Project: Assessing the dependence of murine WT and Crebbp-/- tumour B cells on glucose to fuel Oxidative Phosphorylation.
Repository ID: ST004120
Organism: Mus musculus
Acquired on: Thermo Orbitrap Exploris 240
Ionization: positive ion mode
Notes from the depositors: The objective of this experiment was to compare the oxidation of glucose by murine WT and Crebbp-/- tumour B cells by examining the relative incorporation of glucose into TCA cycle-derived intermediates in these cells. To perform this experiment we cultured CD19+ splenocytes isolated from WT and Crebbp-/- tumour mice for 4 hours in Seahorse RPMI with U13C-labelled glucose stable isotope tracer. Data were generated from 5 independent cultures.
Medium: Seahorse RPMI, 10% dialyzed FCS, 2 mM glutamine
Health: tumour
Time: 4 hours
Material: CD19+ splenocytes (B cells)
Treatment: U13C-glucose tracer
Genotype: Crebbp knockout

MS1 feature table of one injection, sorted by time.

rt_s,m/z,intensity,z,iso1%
543,220.004,3.9e5,-,-
543,494.133,3.6e5,1,11
543,462.012,2.2e5,-,-
543,607.040,1.9e5,-,-
543,587.066,1.9e5,-,-
543,320.993,1.6e5,-,-
543,847.122,1.5e5,-,-
543,212.106,1.4e5,-,-
543,715.092,1.4e5,1,24
543,728.086,1.3e5,-,-
543,589.030,1.1e5,-,-
543,587.053,1.1e5,-,-
543,212.137,1.1e5,-,-
543,488.003,1.0e5,-,-
543,96.045,1.0e5,-,-
543,212.109,7.8e4,-,-
543,184.068,7.2e4,-,-
543,468.028,7.2e4,-,-
543,564.202,6.6e4,-,-
543,349.054,5.2e4,-,-
544,212.102,5.2e5,-,-
544,559.158,3.7e5,-,-
544,564.175,1.8e5,1,39
544,431.092,1.8e5,-,-
544,168.069,8.6e4,-,-
545,95.061,8.7e5,-,-
545,212.090,4.0e5,-,-
545,545.987,2.1e5,-,-
545,663.061,1.9e5,-,-
545,126.103,7.5e4,-,-
545,215.103,6.8e4,-,-
546,639.125,5.3e5,1,16
546,644.142,2.5e5,-,-
546,422.979,1.8e5,-,-
546,247.094,1.1e5,-,-
546,329.005,9.9e4,-,-
546,212.052,9.6e4,-,-
547,299.970,2.1e5,-,-
547,457.927,1.2e5,-,-
547,473.904,1.1e5,-,-
547,600.922,1.1e5,-,-
547,401.918,8.4e4,-,-
547,643.964,8.1e4,-,-
547,261.985,7.7e4,-,-
548,502.945,3.7e5,-,-
548,379.936,3.0e5,-,-
548,481.885,2.2e5,-,-
548,557.880,8.9e4,-,-
548,655.857,8.3e4,-,-
548,443.943,8.3e4,-,-
548,240.003,7.9e4,-,-
548,571.881,6.1e4,-,-
549,459.903,1.1e6,1,6
549,100.077,1.1e5,-,-
549,599.836,1.1e5,-,-
549,337.980,1.0e5,-,-
549,435.957,5.2e4,-,-
551,703.872,5.9e4,-,-
552,196.961,2.9e5,-,-
552,98.984,2.2e5,-,-
552,392.915,1.9e5,-,-
552,116.011,1.7e5,-,-
552,294.938,1.2e5,-,-
552,409.941,1.1e5,-,-
552,490.892,1.1e5,-,-
552,605.896,9.7e4,-,-
552,213.988,6.9e4,-,-
552,399.904,5.4e4,-,-
553,400.901,1.8e5,-,-
553,507.918,1.5e5,-,-
553,311.965,9.7e4,-,-
554,433.887,7.5e5,-,-
554,324.059,2.1e5,-,-
554,588.869,8.1e4,-,-
554,319.092,5.4e4,-,-
555,573.820,1.5e5,-,-
555,653.787,1.1e5,-,-
555,727.819,5.2e4,-,-
555,658.742,6.4e4,-,-
555,212.079,5.6e4,-,-
556,514.838,2.4e5,-,-
557,629.841,1.3e5,-,-
557,414.897,1.1e5,-,-
557,454.817,6.1e4,-,-
558,531.864,1.8e5,-,-
558,540.834,8.5e4,-,-
558,612.814,6.4e4,-,-
559,438.843,7.4e5,-,-
559,279.686,1.1e5,2,36
559,556.794,1.0e5,-,-
559,218.943,6.6e4,-,-
559,476.827,6.3e4,-,-
560,336.894,5.9e5,1,6
560,654.771,2.0e5,1,11
560,578.776,1.1e5,-,-
560,120.966,6.6e4,-,-
561,353.921,2.0e5,-,-
561,626.816,9.4e4,-,-
563,447.068,7.6e5,1,11
563,452.085,2.0e5,-,-
